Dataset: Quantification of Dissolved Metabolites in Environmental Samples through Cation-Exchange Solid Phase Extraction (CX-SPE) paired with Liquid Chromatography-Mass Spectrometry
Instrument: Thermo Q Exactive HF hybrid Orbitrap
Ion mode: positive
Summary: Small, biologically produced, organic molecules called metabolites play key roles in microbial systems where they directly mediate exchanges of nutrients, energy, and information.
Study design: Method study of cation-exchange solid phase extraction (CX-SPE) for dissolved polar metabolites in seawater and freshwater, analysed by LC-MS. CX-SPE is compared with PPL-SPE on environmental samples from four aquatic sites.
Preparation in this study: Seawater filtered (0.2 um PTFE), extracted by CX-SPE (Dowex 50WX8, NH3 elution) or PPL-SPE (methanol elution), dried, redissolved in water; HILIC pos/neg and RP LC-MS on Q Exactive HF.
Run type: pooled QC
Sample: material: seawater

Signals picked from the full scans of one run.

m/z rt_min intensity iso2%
301.203 6.17 2.7e4 -
227.184 6.17 2.3e4 -
194.129 6.17 2.1e4 -
245.981 6.19 4.2e4 -
126.086 6.19 3.0e4 -
118.069 6.19 2.3e4 -
199.049 6.19 2.2e4 -
286.202 6.19 2.1e4 -
152.107 6.19 2.1e4 -
96.056 6.20 5.5e4 -
345.181 6.20 3.9e4 -
98.061 6.20 2.6e4 -
171.085 6.20 2.2e4 -
97.051 6.20 2.1e4 -
329.171 6.20 2.1e4 -
210.059 6.20 1.9e4 -
168.102 6.20 1.8e4 -
406.190 6.20 1.7e4 -
112.062 6.22 4.7e4 -
131.082 6.22 3.5e4 -
120.056 6.22 3.1e4 -
371.327 6.22 1.9e4 -
198.186 6.24 2.6e4 -
161.096 6.24 2.2e4 -
167.118 6.24 2.1e4 -
80.050 6.25 1.1e5 -
244.118 6.25 2.3e4 -
143.118 6.27 3.5e4 -
114.067 6.27 2.9e4 -
126.077 6.27 2.5e4 -
140.071 6.27 2.3e4 -
371.230 6.27 2.2e4 -
202.108 6.27 1.7e4 -
232.119 6.28 3.1e4 -
103.095 6.28 2.1e4 -
198.113 6.28 1.9e4 -
174.113 6.28 1.7e4 -
175.098 6.30 1.9e4 -
185.165 6.31 4.0e4 -
403.235 6.31 3.8e4 -
144.928 6.31 2.7e4 -
381.239 6.31 2.5e4 -
141.114 6.31 2.3e4 -
164.046 6.31 2.2e4 -
140.959 6.31 2.1e4 -
134.118 6.31 2.1e4 -
136.076 6.31 1.9e4 -
237.124 6.31 1.8e4 -
84.058 6.31 1.8e4 -
82.053 6.31 1.7e4 -
261.160 6.33 2.6e4 -
399.347 6.33 2.0e4 -
111.081 6.33 1.8e4 -
288.145 6.33 1.8e4 -
352.048 6.35 3.3e4 -
108.045 6.35 2.7e4 -
122.060 6.35 2.3e4 -
181.109 6.35 2.2e4 -
308.197 6.36 1.8e4 -
195.028 6.38 9.7e4 -
420.121 6.38 8.7e4 -
84.045 6.38 5.4e4 -
86.097 6.38 2.4e4 -
108.081 6.38 1.8e4 -
117.103 6.39 2.5e4 -
85.029 6.39 2.3e4 -
244.264 6.39 2.1e4 -
316.321 6.39 1.8e4 -
524.216 6.39 1.8e4 -
182.129 6.39 1.8e4 -
171.085 6.41 2.1e4 -
141.102 6.41 2.0e4 -
209.013 6.42 2.5e4 -
207.124 6.42 2.0e4 -
164.119 6.42 1.8e4 -
121.076 6.42 1.6e4 -
180.113 6.44 1.9e4 -
102.067 6.46 2.3e4 -
466.991 6.46 2.0e4 -
530.143 6.46 1.9e4 -
512.504 6.47 2.2e4 -
536.165 6.47 1.6e4 -
142.086 6.49 6.1e4 -
167.093 6.49 3.1e4 -
208.170 6.49 2.3e4 -
115.095 6.49 2.1e4 -
371.327 6.49 1.8e4 -
139.098 6.52 2.4e4 -
167.155 6.52 2.3e4 -
313.144 6.52 2.1e4 -
136.051 6.53 1.2e5 -
301.203 6.53 2.2e4 -
150.092 6.53 2.2e4 -
131.118 6.53 2.0e4 -
102.056 6.55 4.8e4 -
394.190 6.55 3.9e4 -
126.970 6.55 2.2e4 -
120.056 6.55 2.1e4 -
318.301 6.55 2.1e4 -
680.481 6.55 2.1e4 -
132.056 6.55 2.1e4 -
329.171 6.55 1.9e4 -
204.125 6.55 1.9e4 -
199.049 6.55 1.8e4 -
339.622 6.57 1.1e5 -
336.148 6.57 6.8e4 -
273.147 6.57 2.3e4 -
217.107 6.57 2.1e4 -
170.129 6.57 1.9e4 -
393.291 6.57 1.8e4 -
202.108 6.57 1.8e4 -
113.060 6.57 1.8e4 -
151.033 6.57 1.8e4 -
255.207 6.57 1.7e4 -
358.163 6.58 3.7e4 -
445.667 6.58 3.3e4 -
579.688 6.58 3.0e4 -
137.071 6.58 2.9e4 -
173.071 6.58 2.1e4 -
209.129 6.58 1.8e4 -
225.033 6.60 1.1e5 -
252.940 6.60 2.5e4 -
100.087 6.60 2.3e4 -
308.197 6.60 2.3e4 -
234.186 6.60 2.2e4 -
328.202 6.60 2.0e4 -
288.144 6.60 2.0e4 -
392.192 6.60 1.8e4 -
141.102 6.60 1.7e4 -
156.991 6.60 1.6e4 -
550.710 6.61 3.3e4 -
97.065 6.61 2.5e4 -
294.033 6.63 3.5e4 -
678.997 6.63 2.1e4 -
148.097 6.63 2.0e4 -
216.096 6.63 2.0e4 -
243.134 6.63 1.8e4 -
352.260 6.63 1.8e4 -
292.036 6.64 9.3e4 -
503.125 6.64 7.6e4 -
170.081 6.64 2.1e4 -
180.113 6.64 1.8e4 -
286.202 6.64 1.8e4 -
505.121 6.66 3.0e4 -
163.050 6.66 2.6e4 -
78.956 6.66 2.4e4 -
302.223 6.66 2.3e4 -
174.113 6.66 2.1e4 -
105.045 6.68 1.2e5 -
224.100 6.68 2.4e4 -
551.211 6.68 2.3e4 -
88.051 6.68 2.3e4 -
126.055 6.69 3.7e4 -
616.265 6.69 2.3e4 -
207.124 6.69 2.2e4 -
135.044 6.69 2.0e4 -
444.168 6.69 1.6e4 -
188.128 6.71 2.6e4 -
222.149 6.71 2.3e4 -
185.129 6.71 2.1e4 -
177.114 6.71 1.9e4 -
474.145 6.72 5.3e4 -
210.074 6.72 5.0e4 -
467.148 6.72 3.8e4 -
114.055 6.72 3.4e4 -
132.066 6.72 2.6e4 -
105.074 6.72 2.0e4 -
108.081 6.72 2.0e4 -
280.170 6.72 2.0e4 -
141.984 6.72 1.9e4 -
477.227 6.72 1.9e4 -
151.033 6.72 1.8e4 -
217.108 6.72 1.8e4 -
181.109 6.72 1.8e4 -
258.243 6.72 1.7e4 -
430.021 6.72 1.7e4 -
363.192 6.72 1.7e4 -
168.102 6.72 1.7e4 -
461.139 6.74 5.6e4 -
245.114 6.74 3.5e4 -
246.134 6.74 3.3e4 -
268.155 6.74 2.5e4 -
175.098 6.74 2.4e4 -
82.946 6.74 2.1e4 -
147.055 6.74 2.1e4 -
126.078 6.75 3.1e4 -
371.229 6.75 2.4e4 -
121.040 6.75 1.9e4 -
222.113 6.75 1.7e4 -
657.256 6.77 2.7e4 -
150.092 6.77 2.2e4 -
143.154 6.79 4.3e4 -
251.055 6.79 3.5e4 -
340.123 6.79 3.2e4 -
279.160 6.79 2.7e4 -
475.144 6.79 2.4e4 -
313.997 6.79 1.8e4 -
171.085 6.79 1.8e4 -
283.166 6.79 1.7e4 -
131.082 6.80 2.5e4 -
250.942 6.80 2.4e4 -
164.107 6.80 2.4e4 -
397.399 6.80 1.8e4 -
656.254 6.82 1.1e5 -
506.206 6.82 3.9e4 -
101.108 6.82 2.5e4 -
179.118 6.82 2.2e4 -
318.301 6.82 2.0e4 -
659.288 6.82 2.0e4 -
61.068 6.82 2.0e4 -
398.125 6.82 1.9e4 -
504.124 6.83 2.7e4 -
103.956 6.83 1.8e4 -
60.082 6.85 5.1e4 -
224.092 6.85 2.2e4 -
382.201 6.85 2.1e4 -
196.097 6.85 1.9e4 -
182.118 6.86 1.7e4 -
100.087 6.88 1.9e4 -
317.171 6.88 1.8e4 -
195.099 6.90 1.1e5 -
189.020 6.90 2.7e4 -
678.998 6.90 2.3e4 -
67.030 6.90 2.0e4 -
315.301 6.91 3.3e4 -
184.170 6.91 2.6e4 -
268.155 6.91 2.6e4 -
198.186 6.91 2.1e4 -
82.053 6.91 1.7e4 -
199.181 6.93 8.7e4 -
505.222 6.93 5.7e4 -
556.661 6.93 4.6e4 -
107.071 6.93 2.7e4 -
163.087 6.93 2.4e4 -
161.092 6.93 2.1e4 -
211.108 6.93 2.0e4 -
178.108 6.93 1.9e4 -
138.043 6.94 4.9e4 -
155.082 6.94 3.1e4 -
562.613 6.94 3.0e4 -
134.072 6.94 2.4e4 -
564.260 6.94 2.1e4 -
216.067 6.94 2.1e4 -
372.961 6.94 2.0e4 -
533.444 6.94 1.6e4 -
244.118 6.96 2.3e4 -
399.347 6.96 2.0e4 -
154.050 6.97 2.4e4 -
157.134 6.97 2.0e4 -
680.061 6.99 4.3e4 -
113.084 6.99 2.7e4 -
313.144 6.99 2.3e4 -
336.327 7.00 1.0e5 -
162.113 7.00 3.8e4 -
446.991 7.00 3.8e4 -
126.077 7.00 3.4e4 -
475.298 7.00 3.3e4 -
226.211 7.00 3.0e4 -
453.191 7.00 2.7e4 -
371.328 7.00 2.6e4 -
568.565 7.00 2.5e4 -
109.102 7.00 2.4e4 -
182.129 7.00 2.3e4 -
261.955 7.02 3.0e4 -
127.051 7.02 2.2e4 -
103.956 7.04 2.3e4 -
424.187 7.05 1.0e5 -
202.017 7.05 4.9e4 -
541.148 7.05 4.5e4 -
468.973 7.05 3.9e4 -
391.190 7.05 3.3e4 -
273.148 7.05 3.1e4 -
675.107 7.05 2.9e4 -
674.109 7.05 2.8e4 -
128.107 7.05 2.4e4 -
140.071 7.05 2.3e4 -
127.106 7.05 2.2e4 -
232.155 7.05 2.1e4 -
289.176 7.05 2.1e4 -
397.398 7.05 2.0e4 -
88.051 7.05 1.9e4 -
141.102 7.05 1.8e4 -
153.066 7.07 3.0e4 -
315.158 7.07 2.8e4 -
458.072 7.07 2.4e4 -
229.199 7.07 2.4e4 -
154.087 7.07 2.3e4 -
258.157 7.07 2.1e4 -
207.124 7.07 1.9e4 -
194.129 7.07 1.8e4 -
668.659 7.08 3.3e4 -
90.056 7.08 2.1e4 -
217.107 7.08 2.0e4 -
199.049 7.08 1.9e4 -
167.155 7.08 1.9e4 -
668.158 7.10 1.0e5 -
281.150 7.10 3.9e4 -
298.176 7.10 3.6e4 -
169.097 7.10 3.0e4 -
415.132 7.11 5.8e4 -
202.155 7.11 5.4e4 -
181.098 7.11 3.7e4 -
232.138 7.11 2.9e4 -
216.096 7.11 2.5e4 -
178.108 7.11 2.5e4 -
398.126 7.11 2.0e4 -
147.055 7.11 1.7e4 -
113.091 7.13 1.1e5 -
181.034 7.13 4.4e4 -
154.098 7.13 2.9e4 -
211.933 7.13 2.7e4 -
158.081 7.13 2.6e4 -
410.375 7.13 2.5e4 -
185.129 7.13 2.1e4 -
473.043 7.13 1.8e4 -
430.021 7.13 1.6e4 -
156.102 7.14 2.2e4 -
175.098 7.14 2.2e4 -
317.171 7.14 2.1e4 -
209.013 7.14 2.1e4 -
288.207 7.14 1.8e4 -
167.118 7.14 1.8e4 -
193.095 7.16 5.2e4 -
110.080 7.16 3.8e4 -
215.035 7.18 2.2e4 -
163.087 7.18 2.2e4 -
108.081 7.18 1.9e4 -
180.160 7.19 2.6e4 -
173.071 7.19 2.0e4 -
132.056 7.19 2.0e4 -
104.107 7.19 1.7e4 -
151.144 7.22 3.0e4 -
136.076 7.24 2.1e4 -
435.107 7.25 3.5e4 -
326.057 7.25 2.8e4 -
109.102 7.25 1.9e4 -
78.956 7.27 2.8e4 -
77.073 7.27 2.3e4 -
137.027 7.29 3.5e4 -
251.223 7.29 2.6e4 -
167.045 7.29 2.2e4 -
352.047 7.29 1.9e4 -
371.093 7.30 2.8e4 -
340.620 7.30 2.8e4 -
448.165 7.30 2.7e4 -
121.029 7.30 2.6e4 -
119.090 7.30 2.2e4 -
314.018 7.30 2.0e4 -
284.161 7.30 1.7e4 -
373.234 7.32 3.3e4 -
422.203 7.32 3.0e4 -
318.301 7.32 2.0e4 -
126.078 7.33 3.6e4 -
61.068 7.33 2.1e4 -
202.108 7.33 1.8e4 -
105.045 7.35 1.2e5 -
189.066 7.35 4.2e4 -
431.287 7.35 4.0e4 -
120.056 7.35 3.9e4 -
113.048 7.35 3.0e4 -
85.052 7.35 2.7e4 -
294.134 7.35 2.5e4 -
150.092 7.35 2.5e4 -
147.056 7.35 2.4e4 -
114.067 7.35 2.1e4 -
247.167 7.35 2.0e4 -
167.118 7.35 1.9e4 -
96.056 7.36 5.6e4 -
323.139 7.36 3.3e4 -
150.113 7.36 3.2e4 -
350.119 7.36 3.2e4 -
220.155 7.36 2.7e4 -
144.928 7.36 2.7e4 -
97.065 7.36 2.1e4 -
163.087 7.36 2.0e4 -
134.033 7.38 1.3e5 -
175.102 7.38 1.0e5 -
345.121 7.38 7.8e4 -
164.107 7.38 3.1e4 -
122.060 7.38 2.7e4 -
678.997 7.38 2.7e4 -
477.227 7.38 1.6e4 -
228.092 7.39 4.9e4 -
410.184 7.39 3.6e4 -
139.018 7.39 2.6e4 -
104.053 7.39 2.3e4 -
335.160 7.39 1.9e4 -
127.051 7.39 1.8e4 -
121.076 7.39 1.8e4 -
456.157 7.41 3.3e4 -
410.374 7.41 1.9e4 -
175.098 7.41 1.9e4 -
139.031 7.43 5.5e4 -
116.052 7.43 3.4e4 -
134.072 7.43 3.0e4 -
84.045 7.43 2.9e4 -
521.217 7.43 2.9e4 -
292.015 7.43 2.8e4 -
551.710 7.43 2.7e4 -
88.051 7.43 2.3e4 -
